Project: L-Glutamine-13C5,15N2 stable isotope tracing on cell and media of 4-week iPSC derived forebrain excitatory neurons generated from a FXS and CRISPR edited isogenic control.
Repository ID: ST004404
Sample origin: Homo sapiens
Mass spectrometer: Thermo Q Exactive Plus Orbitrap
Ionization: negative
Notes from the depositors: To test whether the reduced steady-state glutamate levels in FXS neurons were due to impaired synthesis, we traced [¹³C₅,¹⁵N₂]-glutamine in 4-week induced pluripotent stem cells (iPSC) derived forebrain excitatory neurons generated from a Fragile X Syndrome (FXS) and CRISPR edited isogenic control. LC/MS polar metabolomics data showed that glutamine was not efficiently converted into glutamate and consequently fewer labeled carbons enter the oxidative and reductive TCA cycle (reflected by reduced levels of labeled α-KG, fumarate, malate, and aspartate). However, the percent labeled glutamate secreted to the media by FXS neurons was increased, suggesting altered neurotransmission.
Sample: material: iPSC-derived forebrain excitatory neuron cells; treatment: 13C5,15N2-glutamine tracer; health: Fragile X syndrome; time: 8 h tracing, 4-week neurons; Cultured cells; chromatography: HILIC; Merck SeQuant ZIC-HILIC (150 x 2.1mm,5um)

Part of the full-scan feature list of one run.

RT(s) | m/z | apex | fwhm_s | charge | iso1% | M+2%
84 | 168.077 | 2.9e5 | 49 | - | - | -
84 | 144.043 | 2.9e5 | 34 | - | - | -
84 | 120.032 | 2.8e5 | 36 | - | - | -
84 | 110.071 | 2.7e5 | 77 | - | - | -
84 | 178.081 | 1.7e5 | 14 | - | - | -
84 | 223.083 | 1.5e5 | 4 | - | - | -
84 | 147.019 | 1.3e5 | 9 | - | - | -
84 | 236.079 | 1.1e5 | 4 | - | - | -
84 | 310.106 | 1.1e5 | 26 | - | - | -
86 | 228.932 | 1.2e5 | 7 | - | - | -
87 | 108.044 | 3.7e5 | 75 | - | - | -
87 | 214.092 | 2.1e5 | 13 | - | - | -
87 | 270.100 | 1.4e5 | 4 | - | - | -
87 | 246.063 | 1.4e5 | 4 | - | - | -
87 | 298.143 | 1.1e5 | 4 | - | - | -
87 | 231.063 | 1.0e5 | 4 | - | - | -
87 | 247.084 | 1.0e5 | 4 | - | - | -
87 | 227.057 | 9.9e4 | 4 | - | - | -
87 | 272.091 | 9.2e4 | 4 | - | - | -
89 | 147.055 | 5.5e5 | 67 | - | - | -
89 | 116.034 | 4.0e5 | 45 | - | - | -
89 | 92.013 | 3.8e5 | 72 | - | - | -
89 | 103.029 | 3.0e5 | 73 | - | - | -
89 | 209.067 | 1.9e5 | 11 | - | - | -
89 | 133.014 | 1.9e5 | 11 | - | - | -
89 | 156.031 | 1.6e5 | 6 | - | - | -
89 | 217.092 | 1.4e5 | 7 | - | - | -
89 | 133.998 | 1.3e5 | 7 | - | - | -
90 | 106.036 | 4.7e5 | 9 | - | - | -
90 | 220.084 | 3.6e5 | 6 | - | - | -
90 | 148.070 | 3.0e5 | 50 | - | - | -
90 | 265.121 | 1.9e5 | 36 | - | - | -
90 | 107.031 | 1.8e5 | 7 | - | - | -
90 | 143.082 | 1.7e5 | 14 | - | - | -
90 | 106.005 | 1.6e5 | 6 | - | - | -
90 | 129.032 | 1.5e5 | 7 | - | - | -
90 | 268.132 | 1.5e5 | 10 | - | - | -
90 | 162.054 | 1.4e5 | 6 | - | - | -
90 | 225.053 | 1.3e5 | 4 | - | - | -
90 | 173.057 | 1.2e5 | 6 | - | - | -
90 | 224.069 | 1.2e5 | 9 | - | - | -
90 | 265.096 | 9.7e4 | 4 | - | - | -
91 | 91.021 | 1.9e5 | 10 | - | - | -
91 | 240.108 | 1.0e5 | 4 | - | - | -
94 | 162.959 | 2.1e5 | 11 | - | - | -
96 | 140.045 | 8.1e5 | 45 | - | - | -
96 | 177.041 | 7.2e5 | 45 | - | - | -
96 | 158.054 | 6.0e5 | 66 | - | - | -
96 | 94.040 | 5.8e5 | 45 | - | - | -
96 | 122.071 | 5.5e5 | 79 | - | - | -
96 | 165.041 | 5.3e5 | 43 | - | - | -
96 | 119.035 | 5.2e5 | 43 | - | - | -
96 | 106.044 | 4.7e5 | 16 | - | - | -
96 | 108.032 | 4.1e5 | 73 | - | - | -
96 | 131.060 | 4.0e5 | 37 | - | - | -
96 | 125.071 | 4.0e5 | 75 | - | - | -
96 | 164.057 | 3.4e5 | 45 | - | - | -
96 | 155.045 | 3.3e5 | 13 | - | - | -
96 | 168.041 | 3.3e5 | 24 | - | - | -
96 | 204.052 | 2.7e5 | 32 | - | - | -
96 | 106.016 | 2.4e5 | 46 | - | - | -
96 | 129.030 | 2.3e5 | 14 | - | - | -
96 | 101.982 | 2.3e5 | 7 | - | - | -
96 | 154.025 | 2.3e5 | 24 | - | - | -
96 | 192.041 | 2.2e5 | 17 | - | - | -
96 | 195.052 | 2.2e5 | 13 | - | - | -
96 | 185.057 | 2.1e5 | 13 | - | - | -
96 | 93.019 | 2.1e5 | 23 | - | - | -
96 | 142.061 | 2.0e5 | 6 | - | - | -
96 | 214.092 | 1.9e5 | 10 | - | - | -
96 | 148.087 | 1.9e5 | 10 | - | - | -
96 | 131.009 | 1.8e5 | 7 | - | - | -
96 | 106.045 | 1.8e5 | 10 | - | - | -
96 | 153.041 | 1.8e5 | 13 | - | - | -
96 | 121.998 | 1.8e5 | 6 | - | - | -
96 | 178.098 | 1.7e5 | 11 | - | - | -
96 | 178.025 | 1.6e5 | 10 | - | - | -
96 | 192.052 | 1.4e5 | 7 | - | - | -
97 | 143.035 | 8.7e5 | 67 | - | - | -
97 | 172.070 | 6.3e5 | 67 | - | - | -
97 | 112.039 | 5.5e5 | 106 | - | - | -
97 | 232.084 | 5.4e5 | 13 | - | - | -
97 | 153.030 | 4.9e5 | 50 | - | - | -
97 | 187.098 | 4.5e5 | 66 | - | - | -
97 | 160.070 | 4.1e5 | 66 | - | - | -
97 | 141.030 | 3.6e5 | 52 | - | - | -
97 | 176.093 | 3.6e5 | 67 | - | - | -
97 | 194.056 | 3.0e5 | 45 | - | - | -
97 | 175.098 | 3.0e5 | 57 | - | - | -
97 | 139.061 | 3.0e5 | 13 | - | - | -
97 | 163.069 | 3.0e5 | 10 | - | - | -
97 | 190.081 | 2.6e5 | 14 | - | - | -
97 | 188.065 | 2.5e5 | 13 | - | - | -
97 | 162.041 | 2.3e5 | 32 | - | - | -
97 | 156.041 | 2.1e5 | 11 | - | - | -
97 | 197.046 | 2.1e5 | 13 | - | - | -
97 | 151.025 | 2.0e5 | 11 | - | - | -
97 | 229.073 | 2.0e5 | 13 | - | - | -
97 | 112.014 | 1.9e5 | 33 | - | - | -
97 | 80.024 | 1.8e5 | 6 | - | - | -
97 | 269.080 | 1.7e5 | 12 | - | - | -
97 | 292.132 | 1.7e5 | 7 | - | - | -
97 | 248.115 | 1.6e5 | 4 | - | - | -
97 | 279.111 | 1.6e5 | 14 | - | - | -
97 | 166.025 | 1.6e5 | 7 | - | - | -
97 | 204.077 | 1.5e5 | 10 | - | - | -
97 | 235.083 | 1.5e5 | 6 | - | - | -
97 | 223.083 | 1.4e5 | 6 | - | - | -
97 | 300.122 | 1.4e5 | 6 | - | - | -
97 | 234.063 | 1.4e5 | 6 | - | - | -
97 | 225.097 | 1.3e5 | 4 | - | - | -
97 | 143.046 | 1.3e5 | 6 | - | - | -
97 | 299.126 | 1.3e5 | 6 | - | - | -
97 | 289.106 | 1.3e5 | 4 | - | - | -
97 | 243.064 | 1.2e5 | 10 | - | - | -
97 | 287.090 | 1.2e5 | 4 | - | - | -
97 | 242.080 | 1.2e5 | 4 | - | - | -
99 | 72.008 | 3.0e5 | 66 | - | - | -
100 | 121.028 | 4.0e5 | 13 | - | - | -
100 | 135.044 | 2.0e5 | 16 | - | - | -
100 | 229.092 | 1.2e5 | 7 | - | - | -
100 | 236.078 | 1.0e5 | 6 | - | - | -
100 | 258.063 | 9.6e4 | 4 | - | - | -
100 | 303.111 | 9.1e4 | 6 | 1 | 14 | -
102 | 295.132 | 9.3e4 | 11 | - | - | -
104 | 243.100 | 8.7e5 | 13 | - | - | -
104 | 239.105 | 8.7e5 | 4 | - | - | -
104 | 176.082 | 8.5e5 | 66 | - | - | -
104 | 203.057 | 8.5e5 | 67 | - | - | -
104 | 255.100 | 8.2e5 | 4 | - | - | -
104 | 226.073 | 7.1e5 | 13 | - | - | -
104 | 227.105 | 6.8e5 | 13 | - | - | -
104 | 224.094 | 6.7e5 | 13 | - | - | -
104 | 218.104 | 6.7e5 | 30 | - | - | -
104 | 217.073 | 6.6e5 | 30 | - | - | -
104 | 240.089 | 6.6e5 | 4 | - | - | -
104 | 187.073 | 6.6e5 | 49 | - | - | -
104 | 131.043 | 6.4e5 | 59 | - | - | -
104 | 197.083 | 6.2e5 | 67 | - | - | -
104 | 223.074 | 5.8e5 | 7 | - | - | -
104 | 242.105 | 5.7e5 | 13 | - | - | -
104 | 252.100 | 5.6e5 | 3 | - | - | -
104 | 257.116 | 5.3e5 | 3 | - | - | -
104 | 269.116 | 5.1e5 | 7 | - | - | -
104 | 220.084 | 5.0e5 | 3 | - | - | -
104 | 134.054 | 4.8e5 | 22 | - | - | -
104 | 253.084 | 4.8e5 | 4 | - | - | -
104 | 238.085 | 4.8e5 | 3 | - | - | -
104 | 230.068 | 4.7e5 | 4 | - | - | -
104 | 226.110 | 4.6e5 | 3 | - | - | -
104 | 266.116 | 4.6e5 | 8 | - | - | -
104 | 215.068 | 4.5e5 | 46 | - | - | -
104 | 267.100 | 4.5e5 | 7 | - | - | -
104 | 180.041 | 4.4e5 | 6 | - | - | -
104 | 192.077 | 4.4e5 | 66 | - | - | -
104 | 174.041 | 4.3e5 | 67 | - | - | -
104 | 282.111 | 4.2e5 | 6 | - | - | -
104 | 244.084 | 4.2e5 | 3 | - | - | -
104 | 186.041 | 4.2e5 | 30 | - | - | -
104 | 96.044 | 4.1e5 | 75 | - | - | -
104 | 278.116 | 4.0e5 | 3 | - | - | -
104 | 268.096 | 4.0e5 | 3 | - | - | -
104 | 152.082 | 3.7e5 | 102 | - | - | -
104 | 246.100 | 3.7e5 | 13 | - | - | -
104 | 175.025 | 3.7e5 | 13 | - | - | -
104 | 222.078 | 3.6e5 | 4 | - | - | -
104 | 153.066 | 3.6e5 | 36 | - | - | -
104 | 270.111 | 3.5e5 | 3 | - | - | -
104 | 249.089 | 3.5e5 | 4 | - | - | -
104 | 241.121 | 3.5e5 | 3 | - | - | -
104 | 226.084 | 3.4e5 | 3 | - | - | -
104 | 239.069 | 3.4e5 | 3 | - | - | -
104 | 253.121 | 3.4e5 | 3 | - | - | -
104 | 148.014 | 3.3e5 | 6 | - | - | -
104 | 145.015 | 3.3e5 | 50 | - | - | -
104 | 185.057 | 3.2e5 | 4 | - | - | -
104 | 271.095 | 3.2e5 | 3 | - | - | -
104 | 199.098 | 3.2e5 | 23 | - | - | -
104 | 281.116 | 3.2e5 | 7 | - | - | -
104 | 231.088 | 3.1e5 | 3 | - | - | -
104 | 259.095 | 3.1e5 | 13 | - | - | -
104 | 257.080 | 3.1e5 | 3 | - | - | -
104 | 221.068 | 3.0e5 | 3 | - | - | -
104 | 254.105 | 3.0e5 | 4 | - | - | -
104 | 208.062 | 2.9e5 | 9 | - | - | -
104 | 256.084 | 2.9e5 | 3 | - | - | -
104 | 234.100 | 2.9e5 | 3 | - | - | -
104 | 106.004 | 2.8e5 | 13 | - | - | -
104 | 227.094 | 2.8e5 | 3 | - | - | -
104 | 280.096 | 2.7e5 | 13 | - | - | -
104 | 238.073 | 2.7e5 | 3 | - | - | -
104 | 258.100 | 2.7e5 | 14 | - | - | -
104 | 73.028 | 2.6e5 | 26 | - | - | -
104 | 178.081 | 2.6e5 | 20 | - | - | -
104 | 263.105 | 2.5e5 | 4 | - | - | -
104 | 245.116 | 2.5e5 | 4 | - | - | -
104 | 256.095 | 2.4e5 | 3 | - | - | -
104 | 280.132 | 2.3e5 | 11 | - | - | -
104 | 244.120 | 2.3e5 | 4 | - | - | -
104 | 106.035 | 2.3e5 | 10 | - | - | -
